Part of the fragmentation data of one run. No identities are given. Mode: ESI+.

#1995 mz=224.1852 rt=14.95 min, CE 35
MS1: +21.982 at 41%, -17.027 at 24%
207.0488, 1000 | 182.9416, 760 | 208.1205, 166 | 205.8433, 106 | 178.1106, 52 | 200.8697, 48 | 177.1947, 29 | 209.9616, 21

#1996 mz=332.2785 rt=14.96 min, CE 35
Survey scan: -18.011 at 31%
314.1212, 1000 | 290.8994, 601 | 296.9969, 211 | 314.9229, 168 | 288.9383, 147 | 269.0684, 146 | 310.0323, 99 | 214.0324, 95 | 256.1074, 86 | 253.8133, 84

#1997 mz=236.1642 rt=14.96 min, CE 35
165.9917, 1000 | 151.0515, 103 | 221.1423, 36 | 180.1221, 26

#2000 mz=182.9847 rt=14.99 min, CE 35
141.8597, 1000 | 164.9974, 21

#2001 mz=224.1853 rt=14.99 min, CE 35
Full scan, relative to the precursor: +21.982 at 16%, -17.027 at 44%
207.0260, 1000 | 182.9699, 614 | 208.0552, 194 | 205.8307, 121 | 200.8099, 46 | 177.9631, 44

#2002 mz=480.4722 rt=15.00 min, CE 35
455.0413, 1000 | 445.0396, 960 | 371.9019, 811 | 390.2265, 730 | 461.6887, 652 | 462.7140, 568 | 434.9308, 496

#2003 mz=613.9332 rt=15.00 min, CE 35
525.2479, 1000 | 572.8923, 705 | 577.8036, 632 | 595.4831, 489 | 580.1038, 458 | 356.9052, 453

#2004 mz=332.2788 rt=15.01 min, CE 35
313.8384, 1000 | 291.0632, 547 | 314.8051, 244 | 241.0923, 112 | 304.9656, 84 | 253.0437, 81 | 300.0561, 80 | 268.2164, 79 | 256.2027, 77 | 223.1985, 75

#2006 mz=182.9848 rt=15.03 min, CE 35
141.9234, 1000

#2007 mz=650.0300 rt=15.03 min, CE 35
521.9792, 1000 | 586.9745, 979

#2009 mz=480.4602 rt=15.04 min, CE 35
461.6935, 1000 | 437.0237, 578 | 387.7737, 319 | 352.1417, 220 | 434.1713, 131

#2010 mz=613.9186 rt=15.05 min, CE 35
572.5742, 1000 | 357.1569, 501 | 597.5283, 311 | 417.3016, 286

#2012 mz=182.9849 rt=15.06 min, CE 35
141.9219, 1000

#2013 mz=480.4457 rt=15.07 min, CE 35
462.8218, 1000 | 461.8557, 867 | 355.1548, 516 | 311.8284, 336 | 429.9304, 335 | 406.7423, 333 | 293.8845, 264 | 438.8330, 197

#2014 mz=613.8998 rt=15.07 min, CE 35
358.1803, 1000 | 593.7664, 959 | 596.4789, 680 | 552.1333, 603 | 598.8707, 432 | 573.1558, 415 | 597.3200, 380 | 567.7426, 350 | 595.5712, 308 | 578.5562, 293

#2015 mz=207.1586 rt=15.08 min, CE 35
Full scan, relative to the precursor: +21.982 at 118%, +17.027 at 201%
151.0199, 1000 | 132.9724, 480 | 145.0351, 288 | 88.9724, 219 | 189.1152, 113 | 176.9665, 74 | 123.0314, 34 | 160.9721, 26 | 100.9909, 25 | 106.9823, 23

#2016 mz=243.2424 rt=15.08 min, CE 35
225.1107, 1000 | 198.2188, 737 | 201.8737, 374 | 226.9262, 231 | 211.1286, 114 | 213.0573, 108 | 187.0954, 66 | 222.1066, 48 | 215.1119, 41 | 172.0768, 40

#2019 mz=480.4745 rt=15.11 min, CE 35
434.0899, 1000 | 394.4023, 810 | 350.2362, 739 | 463.2205, 530 | 430.2258, 466 | 461.9882, 441 | 441.9932, 406 | 417.9247, 405 | 450.7267, 388 | 447.5023, 350

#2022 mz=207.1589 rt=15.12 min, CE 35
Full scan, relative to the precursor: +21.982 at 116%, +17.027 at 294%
151.0344, 1000 | 133.0154, 510 | 144.9859, 299 | 88.8725, 245 | 189.1301, 100 | 176.9514, 79 | 160.9098, 45 | 123.0778, 29 | 163.0569, 27 | 165.1071, 22

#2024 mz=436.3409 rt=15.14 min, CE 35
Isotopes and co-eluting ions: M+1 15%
390.9051, 1000 | 148.9622, 64 | 279.1189, 24

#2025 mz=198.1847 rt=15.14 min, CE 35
82.9475, 1000 | 96.9566, 902 | 106.9951, 617 | 95.0198, 532 | 93.0412, 482 | 81.0038, 464 | 120.9441, 462 | 68.9327, 457 | 114.0119, 363 | 99.9826, 350

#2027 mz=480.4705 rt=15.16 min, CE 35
439.3865, 1000 | 456.4695, 816 | 440.0564, 769 | 438.6767, 665 | 351.3132, 635 | 444.4409, 615 | 349.9297, 286 | 388.0880, 286 | 447.8669, 168

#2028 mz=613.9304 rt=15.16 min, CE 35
586.9877, 1000 | 552.2840, 678

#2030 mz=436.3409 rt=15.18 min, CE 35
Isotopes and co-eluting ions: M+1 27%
391.1199, 1000 | 149.0306, 55

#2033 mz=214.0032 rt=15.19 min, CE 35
172.9494, 1000 | 157.9404, 223 | 196.1084, 79 | 195.2219, 62 | 197.1057, 45 | 101.9443, 43

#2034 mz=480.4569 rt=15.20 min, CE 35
440.0472, 1000 | 438.3282, 870 | 462.9630, 834 | 439.1086, 769 | 400.8959, 564 | 207.1741, 395 | 358.8964, 327

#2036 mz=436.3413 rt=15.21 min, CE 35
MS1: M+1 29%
390.9372, 1000 | 417.9311, 46 | 278.9471, 31 | 390.2122, 27

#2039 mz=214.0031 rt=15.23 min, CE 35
172.9486, 1000 | 157.9294, 263 | 196.0414, 149 | 177.0532, 62 | 87.9936, 53 | 197.0825, 46 | 101.9196, 45 | 195.0102, 36 | 140.9210, 26

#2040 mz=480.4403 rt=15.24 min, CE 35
434.0835, 1000 | 259.1069, 572 | 435.9491, 509 | 435.2483, 469 | 465.0536, 355 | 360.9077, 345 | 411.1624, 323 | 388.0888, 222 | 382.1407, 220 | 462.8675, 200

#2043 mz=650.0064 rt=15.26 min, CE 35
593.9617, 1000 | 581.7685, 888

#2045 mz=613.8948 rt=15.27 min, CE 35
358.2041, 1000 | 597.5282, 903 | 359.1166, 678 | 433.3560, 244 | 284.9473, 182 | 204.9785, 161

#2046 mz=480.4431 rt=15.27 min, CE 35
459.8023, 1000 | 439.0929, 783 | 444.3730, 773 | 448.8614, 643 | 434.4485, 623 | 408.3966, 436 | 198.1557, 424 | 232.0120, 423 | 462.1259, 408 | 464.2184, 367

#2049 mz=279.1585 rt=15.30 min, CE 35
204.8118, 1000 | 148.9594, 259 | 237.7916, 231 | 261.1609, 124 | 167.0176, 66 | 203.8389, 44

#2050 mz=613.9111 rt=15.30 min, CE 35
438.4807, 1000 | 595.0049, 766 | 553.6806, 447 | 581.9016, 375 | 267.0754, 290 | 358.2393, 287

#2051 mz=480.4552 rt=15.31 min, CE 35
455.9388, 1000 | 457.4567, 980 | 450.2684, 770 | 424.4701, 476 | 390.9562, 475 | 436.9973, 423 | 198.1097, 398 | 433.9323, 369 | 438.7632, 236

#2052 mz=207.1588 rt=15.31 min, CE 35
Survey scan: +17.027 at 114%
151.0773, 1000 | 133.0202, 409 | 145.0675, 308 | 89.0257, 184 | 189.1190, 89 | 177.0392, 72 | 191.0092, 47 | 122.9619, 31 | 160.9427, 30 | 192.0071, 27

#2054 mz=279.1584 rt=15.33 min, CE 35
204.8106, 1000 | 237.8312, 351 | 148.9695, 262 | 261.0435, 159 | 167.0457, 94 | 243.3016, 41 | 247.1229, 26

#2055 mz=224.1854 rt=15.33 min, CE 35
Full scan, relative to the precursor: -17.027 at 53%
207.0847, 1000 | 182.9064, 677 | 208.0846, 209 | 205.8139, 178 | 177.8271, 74 | 210.1034, 26

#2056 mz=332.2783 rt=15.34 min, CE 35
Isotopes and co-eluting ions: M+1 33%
313.8372, 1000 | 290.8127, 259 | 256.0907, 204 | 317.0924, 181 | 268.9832, 174 | 314.9469, 121 | 286.9864, 117 | 300.0417, 109 | 279.1121, 99 | 185.1289, 79

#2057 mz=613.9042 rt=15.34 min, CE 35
596.3449, 1000 | 598.0662, 708 | 603.0909, 514 | 597.0981, 489 | 586.0021, 468 | 267.9228, 266

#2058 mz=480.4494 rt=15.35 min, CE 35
461.9184, 1000 | 462.8891, 521 | 373.1718, 366 | 465.7018, 348 | 392.2351, 282 | 437.0389, 256 | 439.8471, 255 | 420.3937, 253 | 347.0004, 193 | 348.1678, 184

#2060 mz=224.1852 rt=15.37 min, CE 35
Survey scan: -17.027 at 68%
207.0610, 1000 | 182.8982, 725 | 205.8221, 236 | 208.0182, 227 | 178.1176, 60 | 200.9633, 52 | 210.0030, 20

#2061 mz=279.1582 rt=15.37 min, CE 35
204.9126, 1000 | 149.0226, 351 | 237.8749, 309 | 260.9620, 130 | 166.9722, 86 | 251.1780, 46 | 235.1024, 24

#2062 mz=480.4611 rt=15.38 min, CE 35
461.9505, 1000 | 443.9782, 428 | 280.0608, 312 | 438.6772, 301 | 351.8735, 260 | 437.8872, 198 | 464.1874, 165 | 462.9100, 164 | 433.8067, 112

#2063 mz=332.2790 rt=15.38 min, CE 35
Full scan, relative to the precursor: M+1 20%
314.1665, 1000 | 290.8587, 396 | 315.2419, 287 | 330.7134, 120 | 317.0533, 92 | 164.0963, 91 | 113.0491, 82 | 289.8227, 80 | 316.2010, 80 | 125.1000, 68

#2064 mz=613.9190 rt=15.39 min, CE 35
597.5004, 1000 | 358.6874, 293 | 493.3359, 284

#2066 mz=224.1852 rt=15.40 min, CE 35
206.9910, 1000 | 182.9158, 748 | 208.1163, 289 | 205.8332, 268 | 177.9045, 61 | 200.8931, 53

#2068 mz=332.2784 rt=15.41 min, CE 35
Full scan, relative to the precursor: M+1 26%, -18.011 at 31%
291.0161, 1000 | 313.9659, 909 | 314.8641, 699 | 299.8163, 567 | 286.9976, 390 | 253.7817, 361 | 276.2553, 212 | 289.8696, 180 | 308.8970, 174 | 271.7955, 157

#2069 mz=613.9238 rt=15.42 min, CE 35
595.6172, 1000 | 567.9266, 782 | 358.7559, 577

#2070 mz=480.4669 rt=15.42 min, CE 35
463.0274, 1000 | 462.2519, 1000 | 447.2525, 713 | 450.1750, 660 | 466.2165, 290 | 460.1213, 264 | 454.8325, 211 | 439.9308, 198 | 310.3740, 184 | 422.0273, 107

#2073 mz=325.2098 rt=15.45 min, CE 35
269.1274, 1000 | 268.1389, 491 | 212.1610, 40 | 279.1594, 33 | 307.0261, 31 | 279.9910, 30 | 213.0890, 26

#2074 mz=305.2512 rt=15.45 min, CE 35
263.8249, 1000 | 287.8123, 639 | 286.9789, 621 | 259.0649, 461 | 269.3185, 129 | 199.9671, 111 | 277.7086, 74 | 193.1116, 68 | 261.8229, 55 | 245.1078, 34

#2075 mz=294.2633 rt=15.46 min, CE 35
249.0958, 1000 | 275.9932, 68 | 252.9732, 43

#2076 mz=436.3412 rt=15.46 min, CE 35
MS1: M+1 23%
392.0870, 1000 | 391.0060, 149 | 418.9554, 47 | 404.7526, 35 | 433.6723, 34 | 321.2282, 27 | 269.2868, 27 | 420.1235, 21

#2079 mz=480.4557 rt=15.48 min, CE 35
462.9221, 1000 | 421.4605, 964 | 435.2234, 626 | 447.2810, 601 | 439.8557, 576 | 448.9765, 552 | 238.0940, 525 | 450.4742, 495 | 306.0862, 470 | 407.9498, 444

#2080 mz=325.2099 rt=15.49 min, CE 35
269.2136, 1000 | 268.1578, 436 | 280.0919, 45 | 306.9267, 37 | 212.1649, 30 | 213.0283, 27 | 283.0732, 25

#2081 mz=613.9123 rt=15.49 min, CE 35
595.5275, 1000 | 223.2710, 395 | 597.4702, 305 | 270.0357, 198 | 551.3881, 179 | 357.3088, 161 | 297.3187, 144 | 596.4669, 143

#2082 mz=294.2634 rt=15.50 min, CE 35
249.0177, 1000 | 252.9032, 55 | 276.0651, 48 | 172.9713, 31

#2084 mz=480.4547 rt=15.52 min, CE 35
462.1089, 1000 | 434.2072, 734 | 462.9612, 318 | 434.8422, 127 | 322.1922, 114 | 442.1439, 94 | 366.1321, 92 | 438.7499, 71

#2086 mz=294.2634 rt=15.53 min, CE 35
248.9614, 1000 | 275.9582, 70 | 253.0030, 67 | 276.9681, 29

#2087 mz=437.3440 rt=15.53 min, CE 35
392.1427, 1000 | 391.2430, 355 | 418.8615, 112 | 413.3347, 41 | 419.7971, 37 | 396.3368, 34 | 395.7174, 31 | 149.0571, 29 | 309.2369, 23

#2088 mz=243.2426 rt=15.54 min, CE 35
198.1422, 1000 | 225.1674, 745 | 226.9521, 231 | 201.9580, 159 | 211.1518, 101 | 197.1357, 72 | 222.0863, 64 | 171.1313, 49 | 182.9708, 48 | 181.1278, 43

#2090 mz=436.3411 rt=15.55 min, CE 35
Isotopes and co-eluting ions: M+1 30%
391.0779, 1000 | 390.4658, 94 | 279.0768, 51 | 260.1797, 45 | 419.0201, 23

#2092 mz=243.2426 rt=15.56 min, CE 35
198.1411, 1000 | 225.0818, 551 | 201.8224, 399 | 226.8988, 72 | 171.0471, 62 | 197.1034, 45 | 135.1126, 38 | 215.2520, 36 | 178.9421, 30 | 211.1597, 28

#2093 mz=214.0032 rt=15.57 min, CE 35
172.9702, 1000 | 158.0390, 453 | 196.0252, 179 | 195.0644, 116 | 197.1282, 102 | 101.8890, 81 | 140.8135, 73 | 121.0507, 62 | 171.0883, 54 | 177.0458, 45

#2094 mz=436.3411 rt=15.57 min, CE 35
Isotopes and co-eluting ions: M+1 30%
392.0118, 1000 | 390.9709, 233 | 419.2543, 99 | 396.0434, 82 | 427.9510, 60 | 167.0641, 41 | 393.9566, 35

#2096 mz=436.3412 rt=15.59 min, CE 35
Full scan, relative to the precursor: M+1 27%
391.0133, 1000 | 149.0388, 24

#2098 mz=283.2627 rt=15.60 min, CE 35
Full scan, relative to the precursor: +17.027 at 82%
265.1747, 1000 | 247.2171, 477 | 121.0264, 189 | 149.0540, 166 | 135.0806, 155 | 95.0370, 143 | 109.0146, 134 | 267.1408, 124 | 241.2095, 107 | 177.0882, 99

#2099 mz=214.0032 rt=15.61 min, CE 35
172.9500, 1000 | 157.9960, 299 | 196.0744, 105 | 194.9968, 81 | 177.1145, 51 | 88.0751, 47 | 101.8814, 42

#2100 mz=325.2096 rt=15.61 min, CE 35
269.1484, 1000 | 268.1707, 547 | 306.7935, 31 | 280.1242, 27 | 212.1454, 22

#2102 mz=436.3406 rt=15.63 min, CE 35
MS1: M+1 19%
391.1473, 1000 | 390.4510, 141 | 148.9973, 61 | 278.8496, 48

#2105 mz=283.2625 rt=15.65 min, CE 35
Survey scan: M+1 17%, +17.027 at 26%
265.2234, 1000 | 247.2999, 501 | 149.0191, 180 | 135.0973, 168 | 94.9727, 163 | 120.9842, 147 | 109.1068, 137 | 267.1013, 125 | 241.1241, 83 | 163.0641, 80

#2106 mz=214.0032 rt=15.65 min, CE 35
172.8947, 1000 | 157.9225, 230 | 196.0821, 89 | 101.8644, 49 | 195.2313, 47 | 197.0333, 38 | 87.9779, 32 | 181.9738, 29 | 190.7972, 29

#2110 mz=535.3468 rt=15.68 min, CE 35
519.2713, 1000 | 281.0580, 521 | 267.0835, 162 | 516.9177, 34 | 264.8754, 33 | 499.0001, 26 | 430.9609, 23 | 443.1357, 23

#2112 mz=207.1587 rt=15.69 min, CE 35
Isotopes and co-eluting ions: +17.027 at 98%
151.0620, 1000 | 133.0730, 466 | 145.0589, 257 | 89.0009, 197 | 189.1540, 76 | 190.9243, 37 | 178.9680, 31 | 161.0294, 23

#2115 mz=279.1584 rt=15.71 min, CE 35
204.9009, 1000 | 149.0034, 311 | 260.9849, 223 | 237.8229, 197 | 167.0273, 55 | 204.1528, 47 | 243.2576, 30 | 95.0363, 27 | 223.0178, 22

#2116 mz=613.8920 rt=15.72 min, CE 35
559.6992, 1000 | 570.6401, 318 | 355.3040, 276 | 584.1609, 181 | 357.3698, 138 | 359.1138, 127 | 595.9525, 127

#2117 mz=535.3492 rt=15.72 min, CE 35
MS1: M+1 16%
519.2711, 1000 | 281.0411, 574 | 267.1408, 295 | 518.1589, 49 | 298.6728, 29 | 455.1995, 28 | 501.7112, 20

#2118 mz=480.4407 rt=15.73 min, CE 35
461.7780, 1000 | 445.4414, 656 | 438.8400, 420 | 431.0306, 280 | 434.0196, 246 | 424.1910, 222 | 453.0369, 209 | 408.7345, 186 | 421.1056, 151 | 457.0171, 140

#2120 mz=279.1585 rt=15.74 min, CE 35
204.8571, 1000 | 148.9447, 262 | 237.8488, 218 | 261.1732, 127 | 166.9543, 43 | 243.2884, 36 | 201.0086, 26 | 177.1701, 20

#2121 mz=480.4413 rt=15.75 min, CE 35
381.7510, 1000 | 461.8314, 719 | 439.7458, 688 | 433.8653, 524 | 434.8336, 509 | 438.8384, 484 | 451.8232, 474 | 466.1499, 461 | 458.3484, 441 | 462.9106, 394

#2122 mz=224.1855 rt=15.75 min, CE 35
207.0265, 1000 | 182.9566, 833 | 208.0743, 380 | 205.8430, 271 | 178.0265, 64 | 200.9025, 54

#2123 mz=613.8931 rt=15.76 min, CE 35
568.4437, 1000 | 409.2879, 510 | 595.7165, 455 | 596.7015, 455 | 484.8127, 314 | 357.8939, 277 | 532.1804, 227

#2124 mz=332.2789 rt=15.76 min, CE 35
314.0269, 1000 | 290.8688, 638 | 314.9457, 368 | 287.1949, 346 | 273.2309, 241 | 255.9056, 197 | 285.8616, 157 | 112.8841, 74 | 295.9585, 71 | 239.9746, 68

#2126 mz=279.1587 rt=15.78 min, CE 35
204.8222, 1000 | 148.9962, 302 | 237.8855, 272 | 261.0853, 124 | 204.1798, 113 | 166.9482, 83 | 233.0716, 32

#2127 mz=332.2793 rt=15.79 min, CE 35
313.8964, 1000 | 291.1098, 266 | 286.0535, 212 | 314.7110, 188 | 295.8851, 171 | 287.2049, 160 | 318.2313, 154 | 268.7767, 135 | 256.1503, 135 | 294.1761, 116

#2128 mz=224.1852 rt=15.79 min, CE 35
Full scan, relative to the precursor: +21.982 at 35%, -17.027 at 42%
207.0862, 1000 | 182.9130, 721 | 208.0892, 218 | 205.8391, 211 | 177.9276, 74 | 210.1065, 24

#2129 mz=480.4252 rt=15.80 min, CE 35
381.9448, 1000 | 462.0510, 704 | 322.8247, 586 | 373.0701, 513 | 456.4385, 491 | 349.7127, 425 | 435.0802, 295 | 441.2375, 246

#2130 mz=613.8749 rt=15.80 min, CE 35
605.0427, 1000 | 595.7248, 842 | 566.6010, 692 | 271.0699, 667 | 567.7818, 513 | 355.9143, 413 | 515.8912, 411 | 554.4053, 410 | 598.5297, 308 | 555.1984, 179

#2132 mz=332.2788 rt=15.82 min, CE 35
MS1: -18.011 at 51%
313.8576, 1000 | 290.7462, 397 | 254.1700, 238 | 287.0514, 213 | 286.1503, 200 | 300.9248, 153 | 330.6774, 150 | 195.1773, 146 | 315.3081, 138 | 252.8558, 121

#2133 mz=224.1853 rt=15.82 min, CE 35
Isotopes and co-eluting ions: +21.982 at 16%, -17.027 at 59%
207.0271, 1000 | 182.9338, 901 | 208.0927, 397 | 205.8087, 261 | 200.9354, 74 | 178.0150, 74 | 176.9719, 36

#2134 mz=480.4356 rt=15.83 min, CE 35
462.0528, 1000 | 438.9399, 736 | 435.6859, 469 | 420.9626, 360 | 263.8719, 329 | 340.7408, 301 | 433.8065, 282 | 401.3435, 204 | 440.1008, 157

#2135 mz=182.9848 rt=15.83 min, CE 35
141.9039, 1000 | 164.9980, 31 | 123.0388, 20

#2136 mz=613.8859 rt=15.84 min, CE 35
556.9817, 1000 | 432.2081, 353 | 520.2017, 148

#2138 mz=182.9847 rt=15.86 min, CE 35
141.8401, 1000 | 165.0434, 36 | 123.0704, 21

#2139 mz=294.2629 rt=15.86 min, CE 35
248.9849, 1000 | 276.0465, 60 | 172.9972, 38 | 252.9145, 35 | 257.9922, 33 | 276.8790, 21

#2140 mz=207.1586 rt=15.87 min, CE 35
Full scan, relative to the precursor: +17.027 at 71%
151.0808, 1000 | 133.0938, 574 | 145.0782, 343 | 88.9611, 225 | 189.1814, 91 | 190.8795, 42 | 166.0154, 27 | 161.0609, 26 | 106.9991, 26 | 179.1537, 20

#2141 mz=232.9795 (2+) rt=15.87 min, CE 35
191.7818, 1000 | 217.8798, 139 | 209.8172, 125 | 176.9658, 37 | 194.8264, 21

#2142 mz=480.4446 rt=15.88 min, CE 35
385.8271, 1000 | 457.7214, 949 | 462.0207, 923 | 456.9391, 643 | 441.9799, 563 | 456.0414, 537 | 221.1904, 461 | 463.0429, 434 | 464.1411, 414 | 356.9765, 392

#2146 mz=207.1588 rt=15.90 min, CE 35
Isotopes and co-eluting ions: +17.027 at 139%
151.0005, 1000 | 132.9730, 525 | 145.0248, 303 | 89.0389, 198 | 189.0099, 121 | 106.9991, 36 | 190.9494, 31 | 160.9601, 28 | 118.9972, 27 | 100.8778, 27

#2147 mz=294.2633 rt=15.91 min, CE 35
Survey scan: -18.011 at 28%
249.0383, 1000 | 276.1011, 49 | 252.9706, 36 | 173.2183, 25

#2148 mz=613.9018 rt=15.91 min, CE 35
568.0473, 1000 | 572.8499, 721 | 559.4829, 507 | 359.0316, 400 | 596.8379, 375 | 604.4084, 238

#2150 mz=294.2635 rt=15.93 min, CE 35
249.0226, 1000 | 276.0619, 43 | 253.0165, 35 | 230.7699, 25

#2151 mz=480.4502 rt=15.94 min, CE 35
434.8647, 1000 | 354.7971, 660 | 452.1385, 560 | 411.8691, 459 | 438.7993, 378 | 435.6566, 360 | 373.1537, 339 | 328.9644, 317 | 421.2184, 238 | 447.3140, 224

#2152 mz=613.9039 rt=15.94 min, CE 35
586.8528, 1000 | 571.6814, 498 | 567.0577, 494 | 221.1754, 490 | 358.1884, 486 | 357.1801, 319

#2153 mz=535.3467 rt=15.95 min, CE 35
519.2794, 1000 | 281.1644, 323 | 267.1423, 106 | 517.8227, 32 | 265.1177, 28 | 476.0516, 24

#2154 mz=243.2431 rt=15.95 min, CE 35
198.1291, 1000 | 225.1767, 544 | 197.1631, 163 | 201.9594, 157 | 135.1171, 94 | 219.9274, 84 | 170.9886, 80 | 141.9424, 63 | 200.9934, 62 | 227.0579, 56

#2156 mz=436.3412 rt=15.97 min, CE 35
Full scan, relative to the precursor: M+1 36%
390.9360, 1000 | 148.9569, 45 | 279.2279, 21

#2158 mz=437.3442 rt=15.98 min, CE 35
392.0404, 1000 | 391.3920, 279 | 418.8997, 60 | 420.0282, 41 | 349.0536, 23

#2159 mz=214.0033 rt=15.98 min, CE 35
172.8703, 1000 | 157.9045, 401 | 196.1199, 177 | 195.1341, 118 | 88.0173, 91 | 101.8573, 74 | 168.0144, 63 | 140.9694, 59 | 169.9430, 50 | 181.9529, 42

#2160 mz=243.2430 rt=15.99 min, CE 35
198.2218, 1000 | 225.2071, 877 | 226.8876, 197 | 196.8462, 176 | 201.8710, 146 | 201.0413, 135 | 199.1420, 109 | 206.8646, 94 | 183.1252, 76 | 171.2151, 66

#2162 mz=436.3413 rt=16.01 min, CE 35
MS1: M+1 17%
391.0258, 1000 | 390.3969, 79 | 149.0752, 31

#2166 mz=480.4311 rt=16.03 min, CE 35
439.0419, 1000 | 439.9760, 873 | 447.0459, 790 | 395.1389, 703 | 434.1496, 678 | 311.0902, 607 | 412.9672, 485 | 298.9881, 430 | 461.4483, 423 | 406.9063, 392

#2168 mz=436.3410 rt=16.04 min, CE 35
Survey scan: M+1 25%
390.9681, 1000 | 148.9487, 22 | 279.1994, 21

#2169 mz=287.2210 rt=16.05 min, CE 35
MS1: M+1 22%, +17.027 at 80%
269.0514, 1000 | 175.0210, 423 | 270.0700, 417 | 187.0515, 383 | 224.9110, 326 | 223.0682, 205 | 271.0436, 174 | 124.9506, 156 | 199.1522, 141 | 255.2187, 132

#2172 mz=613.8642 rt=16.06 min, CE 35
577.5595, 1000 | 355.1537, 495 | 567.9464, 287 | 597.2014, 230

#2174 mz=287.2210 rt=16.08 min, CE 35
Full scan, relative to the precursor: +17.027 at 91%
269.0073, 1000 | 225.0609, 654 | 175.0414, 641 | 245.9455, 570 | 163.1192, 288 | 122.9959, 262 | 149.0530, 255 | 215.1553, 228 | 246.9116, 212 | 201.1579, 204

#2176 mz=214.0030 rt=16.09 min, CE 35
172.9494, 1000 | 157.9777, 544 | 196.0849, 160 | 195.1063, 143 | 101.9099, 98 | 197.0246, 75 | 111.0063, 72 | 88.0408, 69 | 140.9555, 58 | 177.0130, 55

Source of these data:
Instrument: LTQ-FT (Thermo Fisher Scientific)
Sample: blank injection
Project: LC-MS analysis of parsley
